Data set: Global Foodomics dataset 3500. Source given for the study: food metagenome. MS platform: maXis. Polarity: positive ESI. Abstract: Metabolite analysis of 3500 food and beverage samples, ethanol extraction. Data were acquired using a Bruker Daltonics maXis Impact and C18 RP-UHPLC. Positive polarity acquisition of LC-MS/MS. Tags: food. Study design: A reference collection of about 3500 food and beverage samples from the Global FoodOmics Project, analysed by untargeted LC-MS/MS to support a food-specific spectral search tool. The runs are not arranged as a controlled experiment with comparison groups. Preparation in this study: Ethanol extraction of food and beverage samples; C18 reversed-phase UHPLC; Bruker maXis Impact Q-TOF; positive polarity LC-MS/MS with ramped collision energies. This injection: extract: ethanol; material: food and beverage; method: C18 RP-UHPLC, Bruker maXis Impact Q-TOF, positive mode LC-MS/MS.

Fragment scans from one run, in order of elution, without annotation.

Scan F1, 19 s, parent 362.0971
85.0305; 8 / 97.0278; 6 / 127.0390; 21 / 145.0507; 13 / 155.0293; 9 / 158.9944; 7 / 161.0284; 5 / 170.0313; 4 / 170.9968; 4 / 177.0097; 7 / 182.0332; 4 / 185.0420; 20 / 189.0066; 4 / 191.0407; 11 / 200.0448; 8 / 201.0042; 6 / 203.0518; 100 / 219.0168; 7 / 221.0615; 4 / 243.0149; 5 / 261.0286; 8 / 279.0368; 10

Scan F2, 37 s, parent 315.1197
105.0340; 34 / 149.0601; 100 / 150.0635; 13

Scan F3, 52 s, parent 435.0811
84.9960; 5 / 103.0070; 37 / 121.0169; 27 / 139.0277; 16 / 145.0181; 6 / 149.0496; 6 / 163.0269; 8 / 167.0596; 5 / 170.9963; 18 / 173.0488; 11 / 189.0073; 46 / 191.0591; 76 / 192.0614; 7 / 207.0172; 91 / 208.0201; 6 / 209.0699; 100 / 210.0737; 9 / 225.0272; 74 / 227.0783; 5 / 235.0478; 9 / 253.0604; 11 / 321.0483; 12

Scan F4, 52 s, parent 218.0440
56.9684; 8 / 74.9765; 8 / 84.9958; 26 / 98.9759; 15 / 99.0023; 70 / 103.0064; 87 / 108.0086; 100 / 116.9870; 12 / 121.0166; 90 / 122.0219; 15 / 133.0479; 13 / 139.0276; 37 / 142.0034; 11 / 142.9653; 34 / 147.0105; 9 / 156.0174; 12 / 160.9767; 53 / 170.9955; 16 / 178.9862; 69 / 189.0075; 25 / 196.9971; 50 / 207.0168; 54

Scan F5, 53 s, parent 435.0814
84.9965; 6 / 103.0067; 35 / 121.0174; 38 / 139.0269; 22 / 145.0165; 5 / 149.0471; 5 / 163.0276; 8 / 167.0590; 7 / 170.9965; 20 / 173.0490; 11 / 181.0381; 5 / 189.0066; 55 / 191.0588; 73 / 207.0176; 93 / 208.0200; 6 / 209.0694; 100 / 210.0737; 7 / 225.0282; 84 / 226.0293; 6 / 235.0495; 16 / 253.0600; 11 / 321.0485; 8

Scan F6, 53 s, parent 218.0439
84.9961; 21 / 89.9956; 11 / 98.9760; 15 / 99.0021; 47 / 103.0070; 100 / 108.0075; 76 / 113.0198; 11 / 116.9857; 14 / 121.0175; 82 / 122.0219; 9 / 124.9553; 8 / 133.0492; 17 / 134.9979; 8 / 139.0284; 55 / 141.9995; 18 / 142.9640; 25 / 156.0167; 8 / 160.9758; 55 / 178.9855; 62 / 189.0080; 17 / 196.9958; 45 / 207.0172; 55

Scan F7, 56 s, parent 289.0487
146.9852; 8 / 155.0307; 100 / 156.0338; 9 / 164.9976; 26 / 174.9966; 3 / 175.0163; 5 / 177.0336; 17 / 183.0052; 4 / 191.0505; 4 / 193.0298; 27 / 214.9784; 5 / 232.9867; 14 / 261.0193; 9 / 289.0496; 4

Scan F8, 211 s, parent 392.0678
171.0516; 18 / 189.0037; 28 / 302.0419; 18 / 317.0671; 100

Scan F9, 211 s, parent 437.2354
437.2358; 100

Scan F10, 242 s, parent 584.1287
133.0468; 3 / 219.0164; 4 / 237.0293; 4 / 271.0599; 100 / 272.0634; 21 / 287.0527; 5 / 291.0967; 3 / 293.0400; 4 / 303.0391; 4 / 317.0856; 5 / 327.0173; 6 / 345.0282; 24 / 346.0309; 5 / 351.0583; 3 / 363.0373; 33 / 364.0380; 8 / 387.0439; 5 / 411.0394; 3 / 471.0623; 8 / 489.0722; 7 / 490.0735; 3 / 558.0148; 6

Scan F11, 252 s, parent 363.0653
98.9733; 3 / 110.9759; 4 / 116.9860; 3 / 140.9793; 4 / 158.9971; 3 / 201.0081; 4 / 219.0169; 19 / 237.0279; 15 / 271.0595; 100 / 272.0671; 14 / 301.0702; 5 / 327.0172; 5 / 345.0253; 7

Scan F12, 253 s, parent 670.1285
165.0921; 3 / 271.0595; 100 / 272.0638; 15 / 273.0660; 3 / 287.0543; 2 / 293.0420; 4 / 327.1444; 3 / 345.0265; 8 / 363.0389; 11 / 387.0388; 2 / 403.0878; 3 / 471.0586; 4 / 489.0680; 2 / 501.0725; 3 / 541.0938; 5 / 603.1008; 10 / 604.1022; 4 / 621.1119; 4 / 622.0301; 27 / 623.0244; 4 / 629.1552; 2 / 645.1101; 3

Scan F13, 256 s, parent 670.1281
271.0599; 100 / 272.0636; 20 / 273.0652; 3 / 293.0414; 22 / 327.0178; 3 / 345.0261; 10 / 363.0392; 8 / 387.0350; 4 / 437.0604; 3 / 471.0603; 3 / 501.0693; 3 / 519.1145; 4 / 587.1390; 6 / 603.1016; 7 / 604.1052; 3 / 621.1111; 2 / 622.0270; 39 / 623.0358; 7 / 629.1486; 3 / 645.1154; 3 / 651.1573; 7 / 652.1495; 2

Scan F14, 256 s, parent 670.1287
271.0598; 100 / 272.0626; 16 / 293.0404; 16 / 327.0188; 3 / 345.0262; 11 / 351.0611; 3 / 363.0362; 9 / 387.0381; 5 / 437.0578; 3 / 471.0613; 4 / 489.0735; 3 / 495.0627; 3 / 519.1077; 4 / 587.1428; 4 / 603.1052; 6 / 621.1127; 4 / 622.0276; 36 / 622.1260; 3 / 623.0306; 8 / 629.1530; 3 / 645.1068; 4 / 651.1567; 7

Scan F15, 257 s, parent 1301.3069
271.0598; 84 / 272.0634; 14 / 519.1143; 12 / 520.1171; 3 / 565.1566; 2 / 651.1560; 100 / 652.1591; 33 / 653.1613; 8

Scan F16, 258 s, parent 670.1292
261.0262; 3 / 271.0590; 100 / 272.0622; 18 / 287.0557; 8 / 293.0408; 29 / 294.0454; 3 / 327.0144; 3 / 345.0301; 11 / 351.0585; 4 / 363.0368; 11 / 387.0399; 4 / 403.0899; 3 / 519.1072; 4 / 531.0768; 4 / 540.0086; 3 / 587.1331; 6 / 603.1046; 9 / 621.1163; 3 / 622.0280; 48 / 623.0339; 10 / 629.1429; 5 / 651.1543; 6

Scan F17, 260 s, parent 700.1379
301.0707; 100 / 302.0734; 14 / 303.0760; 4 / 323.0538; 22 / 324.0558; 2 / 351.0587; 3 / 359.0957; 4 / 375.0403; 6 / 393.0487; 13 / 417.0507; 3 / 437.0604; 4 / 531.0797; 4 / 549.1232; 6 / 550.1271; 2 / 561.0913; 3 / 617.1433; 6 / 633.1149; 7 / 651.1218; 3 / 659.1596; 5 / 675.1222; 3 / 681.1693; 6 / 682.1688; 3

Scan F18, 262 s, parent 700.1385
301.0705; 100 / 302.0739; 18 / 303.0754; 4 / 317.0666; 4 / 323.0524; 25 / 324.0540; 4 / 359.0919; 3 / 369.0702; 2 / 375.0405; 9 / 393.0503; 12 / 403.0834; 3 / 417.0458; 4 / 437.0576; 3 / 549.1204; 4 / 617.1434; 6 / 633.1138; 9 / 634.1102; 3 / 651.1187; 3 / 659.1614; 6 / 675.1193; 4 / 681.1697; 7 / 682.1666; 3

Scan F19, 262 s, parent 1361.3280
301.0704; 88 / 302.0733; 15 / 549.1253; 9 / 550.1273; 2 / 595.1647; 2 / 681.1660; 100 / 682.1700; 33 / 683.1716; 9

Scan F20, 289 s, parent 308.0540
91.0526; 5 / 97.0294; 6 / 119.0490; 33 / 147.0425; 100 / 148.0492; 9 / 152.9873; 8 / 182.9957; 6 / 189.0067; 9 / 201.0065; 9 / 213.0446; 7 / 219.0149; 6 / 257.0336; 13

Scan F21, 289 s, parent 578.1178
119.0491; 4 / 127.0395; 4 / 147.0436; 100 / 148.0476; 9 / 165.0542; 7 / 253.0312; 3 / 257.0329; 5 / 291.0857; 3 / 317.0337; 4 / 331.0755; 6 / 335.0422; 4 / 365.0540; 4 / 373.0897; 26 / 374.0961; 3 / 383.0659; 4 / 391.1008; 3 / 395.0975; 19 / 396.1020; 3 / 399.0697; 3 / 417.0784; 24 / 418.0842; 3 / 537.1401; 5

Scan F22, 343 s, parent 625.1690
455.9879; 2 / 475.9922; 2 / 477.9893; 4 / 540.0059; 11 / 558.0168; 4 / 622.0287; 100 / 623.0317; 20

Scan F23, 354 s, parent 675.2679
337.1031; 6 / 365.1372; 8 / 573.2352; 16 / 574.2355; 8 / 601.2325; 5 / 632.2527; 5 / 633.1865; 6 / 633.2556; 100 / 634.2567; 59 / 635.2593; 40 / 675.2686; 54

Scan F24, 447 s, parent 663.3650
337.1048; 6 / 413.1737; 5 / 491.2627; 13 / 622.0314; 19 / 660.3076; 8 / 661.3034; 5 / 663.3701; 100

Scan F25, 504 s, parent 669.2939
253.1724; 10 / 313.2814; 7 / 539.2678; 11 / 556.2761; 6 / 567.2592; 13 / 571.2962; 10 / 577.2432; 6 / 581.2460; 6 / 583.2867; 6 / 595.2504; 7 / 599.2868; 46 / 600.2827; 13 / 609.2700; 100 / 610.2739; 42 / 611.2761; 6 / 622.0303; 20 / 627.2811; 94 / 628.2827; 30 / 629.2839; 9 / 636.2855; 11 / 667.3997; 7 / 669.2911; 8

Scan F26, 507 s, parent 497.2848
441.2191; 10 / 497.2846; 100

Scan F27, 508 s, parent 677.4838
184.0746; 11 / 301.0719; 7 / 337.1073; 10 / 365.1385; 14 / 551.5182; 4 / 677.4837; 100

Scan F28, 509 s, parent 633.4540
630.3530; 2 / 633.4551; 100

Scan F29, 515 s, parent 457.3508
421.3457; 4 / 457.3490; 100

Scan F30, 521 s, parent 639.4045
369.0770; 3 / 489.2975; 4 / 547.3232; 6 / 548.3452; 4 / 581.3609; 29 / 582.3592; 12 / 621.3934; 3 / 637.3759; 5 / 639.4016; 100

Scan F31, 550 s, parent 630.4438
474.2047; 4 / 487.2249; 8 / 529.2318; 5 / 547.2725; 18 / 575.2646; 100 / 576.2589; 7 / 579.2617; 5 / 589.2439; 5 / 607.2905; 24

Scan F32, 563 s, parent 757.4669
95.0826; 3 / 111.0435; 3 / 137.0600; 28 / 149.1327; 4 / 183.0401; 7 / 184.0724; 22 / 231.1718; 11 / 249.1846; 16 / 277.1789; 100 / 278.1843; 19 / 295.1911; 9 / 337.2745; 11 / 351.2159; 11 / 574.4887; 4 / 575.4995; 5 / 613.4472; 93 / 614.4494; 48 / 615.4507; 12 / 630.5521; 4 / 631.4551; 14 / 632.4589; 6 / 755.4533; 5

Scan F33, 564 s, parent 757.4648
137.0587; 19 / 147.1192; 5 / 183.0433; 7 / 184.0741; 24 / 203.1781; 5 / 231.1739; 8 / 249.1845; 23 / 250.1837; 4 / 277.1791; 82 / 278.1840; 16 / 295.1919; 11 / 335.2587; 4 / 337.2716; 8 / 351.2111; 8 / 573.4818; 5 / 613.4472; 100 / 614.4498; 40 / 615.4503; 9 / 629.5523; 8 / 631.4572; 8 / 633.4375; 5 / 755.4561; 5

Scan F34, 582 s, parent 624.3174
561.2869; 23 / 562.2900; 10 / 563.2928; 2 / 593.2772; 4 / 621.3082; 100 / 622.0281; 6 / 622.3113; 54

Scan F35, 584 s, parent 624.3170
461.2329; 2 / 561.2869; 23 / 562.2898; 10 / 563.2938; 2 / 593.2781; 4 / 621.3079; 100 / 622.0289; 20 / 622.3113; 50

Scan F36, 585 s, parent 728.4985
95.0868; 6 / 121.1024; 8 / 148.9960; 18 / 183.0395; 11 / 262.2589; 8 / 263.2361; 12 / 280.2643; 10 / 285.2407; 10 / 298.2776; 6 / 337.2730; 8 / 341.3065; 8 / 552.4984; 22 / 570.5070; 9 / 577.5244; 7 / 599.5030; 33 / 600.5101; 19 / 601.5188; 29 / 602.5233; 9 / 603.5344; 70 / 604.5399; 31 / 725.5064; 15 / 728.4985; 100

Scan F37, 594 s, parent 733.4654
83.0900; 2 / 95.0846; 2 / 137.0593; 20 / 183.0414; 7 / 203.1755; 3 / 231.1720; 9 / 239.2382; 3 / 249.1842; 20 / 277.1799; 95 / 278.1844; 20 / 279.1912; 3 / 295.1883; 4 / 313.2719; 9 / 351.2141; 8 / 589.4461; 100 / 590.4496; 45 / 591.4554; 8 / 603.5325; 3 / 604.5374; 11 / 605.5420; 5 / 607.4545; 9 / 608.4617; 4

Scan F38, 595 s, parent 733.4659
111.0425; 3 / 137.0598; 30 / 183.0396; 5 / 203.1779; 3 / 231.1748; 13 / 239.2346; 3 / 249.1857; 22 / 250.1910; 3 / 277.1806; 100 / 278.1822; 22 / 279.1889; 4 / 295.1891; 8 / 313.2740; 13 / 351.2179; 11 / 589.4471; 92 / 590.4501; 39 / 591.4528; 7 / 603.5406; 5 / 604.5392; 10 / 605.5421; 4 / 607.4607; 8 / 609.4387; 4

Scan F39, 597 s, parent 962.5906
335.2543; 1 / 337.2725; 2 / 681.3435; 5 / 682.3489; 2 / 683.3593; 5 / 684.3677; 2 / 799.5408; 1 / 962.5913; 100

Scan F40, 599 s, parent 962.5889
337.2705; 2 / 681.3464; 7 / 682.3618; 2 / 683.3530; 4 / 684.3522; 1 / 685.3621; 1 / 799.5344; 2 / 960.1411; 1 / 962.5904; 100

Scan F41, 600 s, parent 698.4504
95.0896; 4 / 148.9970; 6 / 163.1459; 3 / 183.0425; 4 / 200.1188; 3 / 239.2386; 6 / 247.2383; 3 / 261.2221; 3 / 262.2531; 16 / 263.2414; 6 / 313.2698; 3 / 384.3251; 4 / 571.4290; 3 / 573.4864; 32 / 574.4869; 8 / 575.5019; 52 / 576.5117; 16 / 577.5215; 12 / 597.4877; 4 / 675.4481; 4 / 696.5454; 4 / 698.4503; 100

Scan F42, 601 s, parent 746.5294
117.0887; 16 / 135.1157; 12 / 148.9969; 100 / 175.1306; 14 / 184.0755; 18 / 195.0032; 17 / 233.1758; 13 / 277.1854; 14 / 339.2805; 12 / 447.2938; 16 / 491.2635; 32 / 495.2920; 13 / 599.5049; 17 / 601.5256; 27 / 602.5215; 25 / 603.5368; 67 / 604.5372; 26 / 621.4854; 33 / 622.4974; 18 / 623.4959; 23 / 625.5204; 34 / 744.4714; 13

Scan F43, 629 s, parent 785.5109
87.0431; 2 / 99.0768; 2 / 184.0726; 19 / 200.1225; 3 / 399.2343; 2 / 417.2409; 2 / 533.3292; 4 / 571.4741; 2 / 591.3685; 3 / 601.5195; 2 / 603.5403; 4 / 604.5413; 2 / 611.4292; 3 / 657.5852; 11 / 658.5830; 5 / 659.5989; 6 / 762.5138; 3 / 763.0081; 2 / 763.5046; 2 / 782.5634; 3 / 783.5521; 3 / 785.5145; 100

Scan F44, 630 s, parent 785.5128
87.0449; 4 / 184.0733; 16 / 200.1180; 4 / 261.2232; 3 / 397.3719; 5 / 417.2501; 6 / 533.3199; 5 / 591.3730; 4 / 599.4981; 3 / 601.5109; 5 / 603.5368; 12 / 604.5384; 4 / 649.4094; 5 / 657.5823; 18 / 658.5750; 9 / 659.5912; 8 / 660.5977; 3 / 763.0133; 5 / 763.5193; 4 / 765.5128; 5 / 783.5589; 5 / 785.5126; 100

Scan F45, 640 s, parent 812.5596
87.0427; 56 / 184.0696; 79 / 475.2867; 94 / 476.2892; 67 / 533.3361; 78 / 591.3635; 61 / 592.3717; 71 / 649.4177; 85 / 685.6142; 100 / 765.5018; 71 / 791.5371; 62 / 792.0513; 100

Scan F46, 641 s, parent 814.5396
87.0459; 4 / 319.2089; 3 / 399.2351; 3 / 475.2837; 3 / 629.5492; 3 / 649.4133; 2 / 685.6190; 5 / 687.6194; 5 / 692.6537; 4 / 707.4542; 3 / 812.5695; 3 / 814.5328; 100

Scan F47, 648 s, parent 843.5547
87.0439; 3 / 175.1323; 2 / 203.1238; 2 / 229.1419; 2 / 258.1618; 1 / 417.2480; 3 / 475.2880; 3 / 533.3307; 4 / 591.3683; 2 / 649.3967; 2 / 659.5896; 2 / 707.4455; 4 / 708.4639; 2 / 765.4971; 2 / 775.5354; 3 / 820.5505; 2 / 821.0421; 2 / 821.5513; 2 / 823.5367; 2 / 824.5438; 2 / 841.5935; 2 / 843.5559; 100

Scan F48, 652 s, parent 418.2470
123.0826; 10 / 150.0677; 25 / 151.0757; 100 / 152.0803; 14 / 177.0872; 6 / 191.1059; 15 / 416.3655; 23

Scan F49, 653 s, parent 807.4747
148.9978; 9 / 277.1782; 5 / 363.2090; 5 / 439.2220; 5 / 615.4501; 4 / 635.4314; 5 / 678.6295; 4 / 679.5601; 4 / 681.4701; 100 / 682.4737; 45 / 683.4633; 10 / 699.4846; 7 / 700.4857; 5 / 803.5513; 7 / 804.5689; 5 / 804.6308; 3 / 805.5693; 11 / 807.4775; 94

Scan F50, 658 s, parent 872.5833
87.0422; 2 / 99.0805; 2 / 200.1190; 3 / 229.1418; 2 / 235.1620; 2 / 359.2047; 2 / 417.2494; 3 / 475.2848; 5 / 533.3359; 2 / 591.3727; 3 / 649.4200; 3 / 650.4310; 1 / 707.4554; 3 / 708.4622; 1 / 805.5336; 2 / 823.5454; 3 / 849.5779; 2 / 870.1215; 4 / 870.6012; 3 / 872.5763; 100

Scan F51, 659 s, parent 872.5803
87.0447; 3 / 99.0779; 2 / 157.1225; 2 / 200.1218; 3 / 203.1272; 1 / 417.2507; 3 / 475.2885; 3 / 533.3384; 2 / 534.3259; 2 / 591.3642; 3 / 592.3820; 1 / 649.4096; 3 / 707.4557; 3 / 765.5048; 1 / 823.5372; 1 / 870.5887; 2 / 872.5772; 100

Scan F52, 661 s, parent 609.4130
389.2677; 6 / 609.4114; 100

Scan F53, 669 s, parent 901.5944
87.0465; 4 / 200.1249; 2 / 417.2379; 3 / 475.2943; 3 / 533.3295; 5 / 534.3306; 2 / 591.3637; 4 / 626.2772; 2 / 649.4172; 3 / 650.4253; 2 / 707.4494; 4 / 708.4568; 2 / 765.4943; 6 / 823.5377; 2 / 878.6006; 2 / 899.1182; 3 / 899.5529; 2 / 899.6220; 4 / 901.5981; 100

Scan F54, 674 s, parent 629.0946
628.0814; 6 / 628.4281; 4 / 628.7606; 86 / 629.0953; 100 / 629.4308; 59 / 629.5558; 13

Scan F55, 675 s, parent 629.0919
563.3832; 5 / 629.0917; 100

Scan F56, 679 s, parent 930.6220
81.0319; 2 / 87.0458; 3 / 157.1231; 2 / 200.1205; 4 / 417.2426; 3 / 533.3260; 5 / 591.3663; 4 / 649.4087; 3 / 650.4188; 2 / 707.4538; 4 / 765.5051; 2 / 823.5425; 2 / 881.5923; 2 / 928.1381; 5 / 928.6010; 2 / 928.6396; 2 / 930.6208; 100

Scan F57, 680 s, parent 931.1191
117.0934; 3 / 157.1240; 3 / 177.1199; 2 / 200.1179; 2 / 417.2463; 3 / 475.2891; 2 / 533.3251; 3 / 591.3737; 2 / 649.4198; 3 / 650.4179; 2 / 707.4612; 2 / 708.4687; 3 / 765.4924; 2 / 767.4586; 2 / 823.5439; 2 / 928.1404; 3 / 928.6433; 3 / 929.1401; 2 / 931.1212; 100

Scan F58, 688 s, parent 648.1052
337.1067; 61 / 338.1045; 9 / 351.2231; 4 / 380.2484; 4 / 563.3702; 3 / 621.3746; 4 / 632.4298; 3 / 648.1048; 100

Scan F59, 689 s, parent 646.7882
337.1050; 100 / 409.2667; 13 / 447.2967; 9 / 505.3356; 11 / 632.7531; 9

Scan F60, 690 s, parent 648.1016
337.1041; 46 / 338.1093; 4 / 380.2432; 3 / 409.2633; 3 / 447.2931; 4 / 632.4214; 3 / 648.1019; 100
